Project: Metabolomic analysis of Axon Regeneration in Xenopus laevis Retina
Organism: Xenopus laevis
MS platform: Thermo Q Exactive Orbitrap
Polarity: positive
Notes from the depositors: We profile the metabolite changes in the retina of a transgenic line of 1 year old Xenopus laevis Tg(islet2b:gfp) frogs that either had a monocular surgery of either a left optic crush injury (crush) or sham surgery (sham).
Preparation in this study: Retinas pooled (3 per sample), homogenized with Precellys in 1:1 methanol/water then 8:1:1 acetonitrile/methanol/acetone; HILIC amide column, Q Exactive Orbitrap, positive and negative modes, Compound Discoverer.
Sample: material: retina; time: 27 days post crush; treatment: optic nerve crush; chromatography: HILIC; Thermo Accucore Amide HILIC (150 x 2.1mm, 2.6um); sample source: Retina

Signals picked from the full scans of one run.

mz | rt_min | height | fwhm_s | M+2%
79.9902 | 13.73 | 3.4e5 | 6 | -
255.1561 | 13.73 | 3.3e5 | 4 | -
130.1589 | 13.73 | 3.3e5 | 4 | -
305.1563 | 13.73 | 3.3e5 | 4 | -
155.1442 | 13.73 | 3.3e5 | 4 | -
261.1303 | 13.73 | 3.2e5 | 4 | -
196.2056 | 13.73 | 3.1e5 | 4 | -
346.3095 | 13.73 | 3.1e5 | 4 | -
111.0918 | 13.73 | 3.0e5 | 4 | -
312.2890 | 13.73 | 2.9e5 | 4 | -
240.1800 | 13.73 | 2.8e5 | 4 | -
576.4093 | 13.73 | 2.7e5 | 4 | -
371.0914 | 13.73 | 2.7e5 | 4 | -
193.1333 | 13.73 | 2.7e5 | 4 | -
493.3125 | 13.73 | 2.6e5 | 4 | -
270.2786 | 13.73 | 2.6e5 | 4 | -
597.3385 | 13.73 | 2.6e5 | 4 | -
620.4355 | 13.73 | 2.5e5 | 4 | -
553.3124 | 13.73 | 2.4e5 | 4 | -
182.1900 | 13.73 | 2.2e5 | 4 | -
296.2425 | 13.73 | 2.2e5 | 4 | -
87.0921 | 13.73 | 2.2e5 | 5 | -
336.2736 | 13.73 | 2.2e5 | 4 | -
349.1825 | 13.73 | 2.1e5 | 4 | -
532.3831 | 13.73 | 2.1e5 | 4 | -
318.2915 | 13.73 | 2.1e5 | 4 | 30
641.3648 | 13.73 | 2.1e5 | 4 | -
139.1228 | 13.73 | 2.0e5 | 4 | -
664.4616 | 13.73 | 2.0e5 | 4 | -
250.2007 | 13.73 | 1.9e5 | 4 | -
308.2424 | 13.73 | 1.8e5 | 4 | -
226.9510 | 13.73 | 1.8e5 | 4 | -
254.2836 | 13.73 | 1.8e5 | 4 | -
318.2785 | 13.73 | 1.8e5 | 4 | -
330.3147 | 13.73 | 1.7e5 | 4 | -
302.2835 | 13.73 | 1.7e5 | 4 | -
173.0782 | 13.73 | 1.7e5 | 4 | -
141.1384 | 13.73 | 1.7e5 | 4 | -
127.1229 | 13.73 | 1.7e5 | 4 | -
205.1907 | 13.73 | 1.5e5 | 4 | -
115.1230 | 13.73 | 1.5e5 | 4 | -
280.2992 | 13.73 | 1.4e5 | 4 | -
118.0863 | 13.73 | 1.4e5 | 4 | -
114.1278 | 13.73 | 1.4e5 | 4 | -
387.0862 | 13.73 | 1.4e5 | 4 | -
393.2085 | 13.73 | 1.4e5 | 4 | -
479.0946 | 13.73 | 1.4e5 | 4 | -
228.2682 | 13.73 | 1.4e5 | 4 | -
88.1125 | 13.81 | 2.2e6 | 4 | -
102.1280 | 13.81 | 5.4e5 | 4 | 2
95.0608 | 13.81 | 2.2e5 | 4 | -
100.1124 | 13.81 | 1.4e5 | 4 | -
103.0950 | 13.81 | 1.4e5 | 4 | -
86.0969 | 13.83 | 2.5e6 | 5 | -
144.9819 | 13.83 | 8.9e5 | 4 | 43
105.1106 | 13.90 | 6.9e5 | 4 | -
83.0609 | 13.90 | 4.0e5 | 4 | -
86.0968 | 14.01 | 2.4e6 | 4 | -
102.0916 | 14.01 | 1.5e6 | 3 | -
88.1124 | 14.01 | 9.2e5 | 4 | -
105.0426 | 14.01 | 6.4e5 | 3 | -
173.0783 | 14.01 | 2.0e5 | 9 | -
79.9903 | 14.04 | 2.6e6 | 6 | -
353.1447 | 14.04 | 2.5e6 | 6 | -
111.0919 | 14.04 | 2.0e6 | 4 | -
132.1018 | 14.04 | 2.0e6 | 6 | -
217.1044 | 14.04 | 1.8e6 | 6 | -
300.3255 | 14.04 | 1.7e6 | 6 | -
118.1228 | 14.04 | 1.7e6 | 4 | -
125.1074 | 14.04 | 1.7e6 | 4 | -
95.0608 | 14.04 | 1.6e6 | 4 | -
277.1136 | 14.04 | 1.5e6 | 6 | -
360.3617 | 14.04 | 1.5e6 | 7 | -
100.1124 | 14.04 | 1.2e6 | 4 | -
203.1752 | 14.04 | 1.2e6 | 6 | -
89.1159 | 14.04 | 1.1e6 | 4 | -
331.2085 | 14.04 | 1.1e6 | 7 | -
144.9820 | 14.04 | 1.1e6 | 6 | 43
305.1565 | 14.04 | 1.0e6 | 7 | -
296.2943 | 14.04 | 9.8e5 | 6 | -
261.1304 | 14.04 | 9.2e5 | 7 | -
130.1590 | 14.04 | 9.0e5 | 7 | -
106.0459 | 14.04 | 8.9e5 | 6 | -
153.1384 | 14.04 | 8.4e5 | 7 | -
116.1071 | 14.04 | 8.1e5 | 4 | -
139.1228 | 14.04 | 8.1e5 | 7 | -
81.0453 | 14.04 | 7.9e5 | 4 | -
123.0792 | 14.04 | 7.3e5 | 4 | -
597.3389 | 14.04 | 7.2e5 | 7 | -
97.0764 | 14.04 | 7.2e5 | 4 | -
215.1251 | 14.04 | 7.1e5 | 8 | -
349.1826 | 14.04 | 7.0e5 | 7 | -
346.3098 | 14.04 | 6.9e5 | 7 | -
196.2057 | 14.04 | 6.7e5 | 7 | -
576.4097 | 14.04 | 6.5e5 | 7 | -
641.3652 | 14.04 | 6.5e5 | 7 | -
279.0834 | 14.04 | 6.5e5 | 7 | -
493.3127 | 14.04 | 6.4e5 | 7 | -
141.1384 | 14.04 | 6.2e5 | 4 | -
371.0916 | 14.04 | 6.1e5 | 7 | -
114.1279 | 14.04 | 5.8e5 | 4 | -
553.3127 | 14.04 | 5.8e5 | 7 | -
155.1443 | 14.04 | 5.8e5 | 7 | -
119.1180 | 14.04 | 5.7e5 | 4 | -
685.3913 | 14.04 | 5.7e5 | 7 | -
532.3834 | 14.04 | 5.6e5 | 7 | -
312.2891 | 14.04 | 5.6e5 | 7 | -
101.1077 | 14.04 | 5.4e5 | 5 | -
537.3388 | 14.04 | 5.4e5 | 7 | -
620.4358 | 14.04 | 5.3e5 | 7 | -
308.2425 | 14.04 | 5.1e5 | 4 | -
182.1902 | 14.04 | 5.1e5 | 7 | -
193.1333 | 14.04 | 5.1e5 | 4 | -
318.2786 | 14.04 | 4.8e5 | 4 | -
270.2786 | 14.04 | 4.8e5 | 7 | -
318.2916 | 14.04 | 4.7e5 | 7 | -
342.3360 | 14.04 | 4.5e5 | 7 | -
302.2836 | 14.04 | 4.1e5 | 7 | -
240.1801 | 14.04 | 4.1e5 | 8 | -
108.0810 | 14.04 | 4.0e5 | 5 | -
160.1330 | 14.04 | 3.8e5 | 7 | -
94.0656 | 14.04 | 3.8e5 | 4 | -
336.2737 | 14.04 | 3.8e5 | 4 | -
330.3149 | 14.04 | 3.7e5 | 7 | -
409.1827 | 14.04 | 3.6e5 | 4 | -
296.2427 | 14.04 | 3.6e5 | 5 | -
664.4618 | 14.04 | 3.5e5 | 7 | -
453.2089 | 14.04 | 3.3e5 | 5 | -
116.1435 | 14.04 | 3.3e5 | 5 | -
106.0865 | 14.04 | 3.2e5 | 5 | -
344.2273 | 14.04 | 3.2e5 | 7 | -
108.0577 | 14.04 | 3.2e5 | 4 | -
365.1566 | 14.04 | 3.1e5 | 7 | -
669.4171 | 14.04 | 3.1e5 | 5 | -
348.3255 | 14.04 | 3.1e5 | 4 | -
479.0948 | 14.04 | 3.1e5 | 6 | -
90.0918 | 14.04 | 3.0e5 | 5 | -
388.2533 | 14.04 | 2.9e5 | 7 | -
509.2867 | 14.04 | 2.9e5 | 7 | -
488.3572 | 14.04 | 2.9e5 | 7 | -
314.3047 | 14.04 | 2.8e5 | 7 | -
254.2838 | 14.04 | 2.8e5 | 7 | -
300.2012 | 14.04 | 2.7e5 | 7 | -
272.2943 | 14.04 | 2.6e5 | 5 | -
155.1540 | 14.04 | 2.6e5 | 4 | -
150.1276 | 14.04 | 2.6e5 | 4 | -
75.0941 | 14.04 | 2.5e5 | 5 | -
350.1662 | 14.04 | 2.5e5 | 8 | -
773.4435 | 14.04 | 2.5e5 | 4 | -
212.1489 | 14.04 | 2.5e5 | 7 | -
118.0864 | 14.04 | 2.4e5 | 8 | -
88.0762 | 14.04 | 2.3e5 | 3 | -
81.9884 | 14.04 | 2.3e5 | 8 | -
626.3945 | 14.04 | 2.2e5 | 5 | -
250.2009 | 14.04 | 2.2e5 | 8 | -
183.1490 | 14.04 | 2.1e5 | 5 | -
106.0654 | 14.04 | 2.1e5 | 5 | -
129.1386 | 14.04 | 2.1e5 | 5 | -
389.2503 | 14.04 | 2.1e5 | 5 | -
117.1024 | 14.04 | 2.1e5 | 5 | -
278.0667 | 14.04 | 2.1e5 | 5 | -
251.1849 | 14.04 | 2.1e5 | 8 | -
174.1487 | 14.04 | 2.0e5 | 5 | -
205.1908 | 14.04 | 1.7e5 | 8 | -
157.1698 | 14.04 | 1.7e5 | 3 | -
285.3276 | 14.04 | 1.7e5 | 3 | -
541.2611 | 14.04 | 1.7e5 | 5 | -
389.1769 | 14.04 | 1.7e5 | 7 | -
497.2350 | 14.04 | 1.6e5 | 5 | -
120.0809 | 14.04 | 1.6e5 | 5 | -
511.0847 | 14.04 | 1.6e5 | 5 | -
328.2324 | 14.04 | 1.6e5 | 7 | -
169.1697 | 14.04 | 1.6e5 | 5 | -
193.1810 | 14.04 | 1.5e5 | 5 | -
408.2443 | 14.04 | 1.5e5 | 3 | -
172.1329 | 14.04 | 1.4e5 | 5 | -
340.3206 | 14.04 | 1.4e5 | 5 | -
476.3058 | 14.04 | 1.4e5 | 5 | -
730.4206 | 14.04 | 1.4e5 | 5 | -
313.1979 | 14.09 | 1.5e6 | 6 | -
337.1457 | 14.09 | 1.2e6 | 7 | -
255.1562 | 14.09 | 7.0e5 | 7 | -
581.3650 | 14.09 | 5.4e5 | 7 | -
226.9511 | 14.09 | 5.1e5 | 7 | -
387.0865 | 14.09 | 3.3e5 | 7 | -
115.1231 | 14.09 | 3.3e5 | 4 | -
121.0163 | 14.09 | 2.1e5 | 8 | -
155.1443 | 14.20 | 2.5e6 | 5 | -
233.0783 | 14.20 | 6.2e5 | 6 | -
289.1407 | 14.20 | 5.5e5 | 4 | -
132.0032 | 14.20 | 5.4e5 | 6 | -
205.1908 | 14.20 | 4.9e5 | 5 | -
328.2324 | 14.20 | 4.4e5 | 5 | -
158.9639 | 14.20 | 4.4e5 | 6 | -
124.0757 | 14.20 | 4.3e5 | 5 | -
339.1291 | 14.20 | 4.0e5 | 6 | -
74.0982 | 14.20 | 3.9e5 | 6 | -
143.1178 | 14.20 | 3.5e5 | 6 | -
465.2605 | 14.20 | 3.5e5 | 6 | -
284.2580 | 14.20 | 3.3e5 | 5 | -
278.2323 | 14.20 | 3.2e5 | 9 | -
146.1538 | 14.20 | 2.8e5 | 5 | -
123.0917 | 14.20 | 2.7e5 | 6 | -
414.3359 | 14.20 | 2.7e5 | 7 | -
148.1330 | 14.20 | 2.5e5 | 5 | -
301.2845 | 14.20 | 2.4e5 | 6 | -
216.1286 | 14.20 | 2.3e5 | 5 | -
129.1022 | 14.20 | 1.5e5 | 6 | -
100.1124 | 14.21 | 2.2e6 | 5 | -
255.1563 | 14.21 | 2.2e6 | 5 | -
193.1334 | 14.21 | 1.7e6 | 5 | -
302.2838 | 14.21 | 1.4e6 | 5 | -
308.2426 | 14.21 | 1.4e6 | 5 | -
114.1279 | 14.21 | 1.4e6 | 5 | -
240.1802 | 14.21 | 1.3e6 | 5 | -
336.2738 | 14.21 | 1.3e6 | 5 | -
387.0865 | 14.21 | 1.3e6 | 5 | -
708.4883 | 14.21 | 1.1e6 | 5 | -
123.0792 | 14.21 | 1.1e6 | 5 | -
296.2427 | 14.21 | 1.0e6 | 5 | -
326.3776 | 14.21 | 1.0e6 | 5 | -
365.1566 | 14.21 | 1.0e6 | 5 | -
116.1435 | 14.21 | 1.0e6 | 5 | -
388.2534 | 14.21 | 9.8e5 | 5 | -
108.0810 | 14.21 | 9.2e5 | 5 | -
144.1382 | 14.21 | 9.0e5 | 5 | -
348.3254 | 14.21 | 9.0e5 | 5 | -
172.1694 | 14.21 | 8.9e5 | 5 | -
94.0655 | 14.21 | 8.9e5 | 5 | -
118.0864 | 14.21 | 8.4e5 | 4 | -
129.1387 | 14.21 | 8.0e5 | 5 | -
188.1643 | 14.21 | 8.0e5 | 5 | -
155.1541 | 14.21 | 7.9e5 | 6 | -
242.2838 | 14.21 | 7.5e5 | 6 | -
432.2798 | 14.21 | 7.4e5 | 6 | -
222.1697 | 14.21 | 7.2e5 | 5 | -
268.2114 | 14.21 | 6.8e5 | 5 | -
271.1513 | 14.21 | 6.7e5 | 5 | -
212.1490 | 14.21 | 6.5e5 | 5 | -
251.1849 | 14.21 | 6.4e5 | 6 | -
350.1662 | 14.21 | 6.4e5 | 5 | -
117.1024 | 14.21 | 6.1e5 | 5 | -
250.2010 | 14.21 | 6.0e5 | 5 | -
186.1850 | 14.21 | 6.0e5 | 5 | -
294.9385 | 14.21 | 6.0e5 | 5 | -
368.3517 | 14.21 | 5.7e5 | 6 | -
444.3313 | 14.21 | 5.7e5 | 5 | -
218.1078 | 14.21 | 5.6e5 | 5 | -
497.2351 | 14.21 | 5.4e5 | 5 | -
108.0578 | 14.21 | 5.1e5 | 5 | -
128.1434 | 14.21 | 5.1e5 | 5 | -
228.2320 | 14.21 | 5.1e5 | 5 | -
106.0654 | 14.21 | 5.0e5 | 5 | -
169.1697 | 14.21 | 4.9e5 | 5 | -
373.2191 | 14.21 | 4.6e5 | 6 | -
120.0809 | 14.21 | 4.6e5 | 5 | -
173.0783 | 14.21 | 4.6e5 | 5 | -
90.0918 | 14.21 | 4.5e5 | 5 | -
355.2812 | 14.21 | 4.4e5 | 5 | -
242.9252 | 14.21 | 4.4e5 | 5 | -
126.1278 | 14.21 | 4.4e5 | 5 | -
231.1200 | 14.21 | 4.3e5 | 6 | -
81.0453 | 14.21 | 4.2e5 | 6 | -
380.2129 | 14.21 | 4.1e5 | 6 | -
407.0495 | 14.21 | 4.1e5 | 5 | -
388.3931 | 14.21 | 4.1e5 | 5 | -
121.9745 | 14.21 | 3.7e5 | 5 | -
183.1621 | 14.21 | 3.7e5 | 5 | -
178.1225 | 14.21 | 3.6e5 | 5 | -
329.1719 | 14.21 | 3.6e5 | 5 | -
87.0940 | 14.21 | 3.4e5 | 6 | -
109.0762 | 14.21 | 3.4e5 | 5 | -
326.2532 | 14.21 | 3.4e5 | 5 | -
356.3153 | 14.21 | 3.3e5 | 6 | -
560.4147 | 14.21 | 3.3e5 | 6 | -
166.1072 | 14.21 | 3.2e5 | 5 | -
176.1432 | 14.21 | 3.0e5 | 6 | -
164.1433 | 14.21 | 2.9e5 | 5 | -
162.1275 | 14.21 | 2.8e5 | 6 | -
148.1119 | 14.21 | 2.8e5 | 5 | -
148.1241 | 14.21 | 2.8e5 | 6 | -
90.9770 | 14.21 | 2.8e5 | 5 | -
543.2477 | 14.21 | 2.7e5 | 6 | -
339.1197 | 14.21 | 2.7e5 | 6 | -
140.0681 | 14.21 | 2.6e5 | 5 | -
366.2916 | 14.21 | 2.6e5 | 6 | -
85.0766 | 14.21 | 2.6e5 | 6 | -
316.2630 | 14.21 | 2.5e5 | 6 | -
158.1174 | 14.21 | 2.5e5 | 5 | -
242.2111 | 14.21 | 2.5e5 | 6 | -
378.1973 | 14.21 | 2.5e5 | 6 | -
429.3179 | 14.21 | 2.2e5 | 6 | -
158.1902 | 14.21 | 2.1e5 | 5 | -
114.0664 | 14.21 | 2.0e5 | 5 | -
597.3391 | 14.23 | 2.5e6 | 5 | -
576.4098 | 14.23 | 2.4e6 | 5 | -
119.1180 | 14.23 | 2.4e6 | 5 | -
620.4359 | 14.23 | 2.3e6 | 4 | -
537.3390 | 14.23 | 2.3e6 | 5 | -
182.1902 | 14.23 | 2.3e6 | 4 | -
493.3129 | 14.23 | 2.3e6 | 5 | -
318.2917 | 14.23 | 2.3e6 | 4 | 41
312.2891 | 14.23 | 2.3e6 | 5 | -
349.1827 | 14.23 | 2.2e6 | 5 | -
641.3652 | 14.23 | 2.2e6 | 5 | -
106.0459 | 14.23 | 2.1e6 | 5 | -
141.1385 | 14.23 | 2.1e6 | 5 | -
532.3836 | 14.23 | 2.1e6 | 4 | -
160.1330 | 14.23 | 2.0e6 | 5 | -
226.9512 | 14.23 | 2.0e6 | 5 | -
553.3129 | 14.23 | 2.0e6 | 5 | -
97.0764 | 14.23 | 2.0e6 | 5 | -
270.2787 | 14.23 | 1.9e6 | 5 | -
318.2786 | 14.23 | 1.9e6 | 5 | 29
685.3915 | 14.23 | 1.9e6 | 5 | -
581.3652 | 14.23 | 1.8e6 | 5 | -
625.3914 | 14.23 | 1.8e6 | 5 | -
127.1230 | 14.23 | 1.8e6 | 5 | -
87.0922 | 14.23 | 1.6e6 | 4 | -
393.2088 | 14.23 | 1.6e6 | 5 | -
330.3150 | 14.23 | 1.6e6 | 5 | -
664.4621 | 14.23 | 1.6e6 | 5 | -
254.2838 | 14.23 | 1.6e6 | 5 | -
449.2866 | 14.23 | 1.5e6 | 5 | -
280.2995 | 14.23 | 1.5e6 | 5 | -
488.3574 | 14.23 | 1.4e6 | 5 | -
342.3361 | 14.23 | 1.4e6 | 5 | -
147.1207 | 14.23 | 1.4e6 | 5 | -
233.2009 | 14.23 | 1.3e6 | 5 | -
344.2274 | 14.23 | 1.3e6 | 5 | -
228.2683 | 14.23 | 1.3e6 | 5 | -
405.0528 | 14.23 | 1.2e6 | 5 | -
158.1538 | 14.23 | 1.2e6 | 5 | -
409.1828 | 14.23 | 1.2e6 | 5 | -
300.2013 | 14.23 | 1.2e6 | 5 | -
495.0898 | 14.23 | 1.2e6 | 5 | -
314.3048 | 14.23 | 1.1e6 | 5 | -
509.2868 | 14.23 | 1.1e6 | 5 | -
136.1120 | 14.23 | 1.1e6 | 5 | -
479.0949 | 14.23 | 1.1e6 | 5 | -
669.4174 | 14.23 | 1.1e6 | 6 | -
425.2866 | 14.23 | 1.0e6 | 5 | -
150.1276 | 14.23 | 1.0e6 | 5 | -
122.0965 | 14.23 | 9.9e5 | 5 | -
437.2351 | 14.23 | 9.7e5 | 5 | -
342.1012 | 14.23 | 9.5e5 | 5 | -
101.1077 | 14.23 | 9.4e5 | 5 | -
729.4176 | 14.23 | 9.4e5 | 5 | -
389.1771 | 14.23 | 9.1e5 | 5 | -
321.1304 | 14.23 | 9.0e5 | 5 | -
368.4245 | 14.23 | 8.7e5 | 5 | -
713.4433 | 14.23 | 8.5e5 | 7 | -
174.1487 | 14.23 | 8.3e5 | 5 | -
453.2089 | 14.23 | 8.3e5 | 5 | -
270.3150 | 14.23 | 8.2e5 | 6 | -
272.2943 | 14.23 | 8.1e5 | 5 | -
773.4437 | 14.23 | 8.0e5 | 8 | -
193.1811 | 14.23 | 7.9e5 | 6 | -
277.1047 | 14.23 | 7.9e5 | 5 | -
294.2788 | 14.23 | 7.8e5 | 6 | -
405.2605 | 14.23 | 7.5e5 | 6 | -
121.0163 | 14.23 | 7.5e5 | 3 | -
631.3002 | 14.23 | 7.3e5 | 6 | -
242.2474 | 14.23 | 7.3e5 | 5 | -
200.2006 | 14.23 | 7.2e5 | 5 | -
374.3411 | 14.23 | 7.2e5 | 5 | -
472.3626 | 14.23 | 7.1e5 | 5 | -
226.0118 | 14.23 | 7.0e5 | 6 | -
312.3619 | 14.23 | 6.9e5 | 6 | -
340.3203 | 14.23 | 6.9e5 | 6 | -
511.0849 | 14.23 | 6.8e5 | 5 | -
278.0668 | 14.23 | 6.7e5 | 5 | -
81.9884 | 14.23 | 6.7e5 | 5 | -
329.1929 | 14.23 | 6.7e5 | 6 | -
75.0941 | 14.23 | 6.7e5 | 3 | -
259.1512 | 14.23 | 6.7e5 | 6 | -
476.3058 | 14.23 | 6.6e5 | 5 | -
341.2657 | 14.23 | 6.6e5 | 5 | -
214.2163 | 14.23 | 6.4e5 | 5 | -
752.5143 | 14.23 | 6.4e5 | 5 | -
183.1490 | 14.23 | 6.4e5 | 6 | -
389.2502 | 14.23 | 6.4e5 | 6 | -
328.3204 | 14.23 | 6.4e5 | 5 | -
106.0865 | 14.23 | 6.0e5 | 5 | -
71.0736 | 14.23 | 6.0e5 | 5 | -
141.1021 | 14.23 | 5.7e5 | 5 | -
165.1385 | 14.23 | 5.7e5 | 6 | -
202.1799 | 14.23 | 5.3e5 | 5 | -
362.9258 | 14.23 | 5.2e5 | 5 | -
527.2740 | 14.23 | 5.1e5 | 6 | -
587.2741 | 14.23 | 5.1e5 | 6 | -
481.2610 | 14.23 | 5.1e5 | 6 | -
245.1356 | 14.23 | 5.0e5 | 6 | -
354.2844 | 14.23 | 5.0e5 | 3 | -
391.1928 | 14.23 | 4.9e5 | 5 | -
327.2502 | 14.23 | 4.9e5 | 6 | -
310.2734 | 14.23 | 4.8e5 | 5 | -
441.1760 | 14.23 | 4.8e5 | 6 | -
115.1231 | 14.23 | 4.8e5 | 6 | -
195.1225 | 14.23 | 4.7e5 | 5 | -
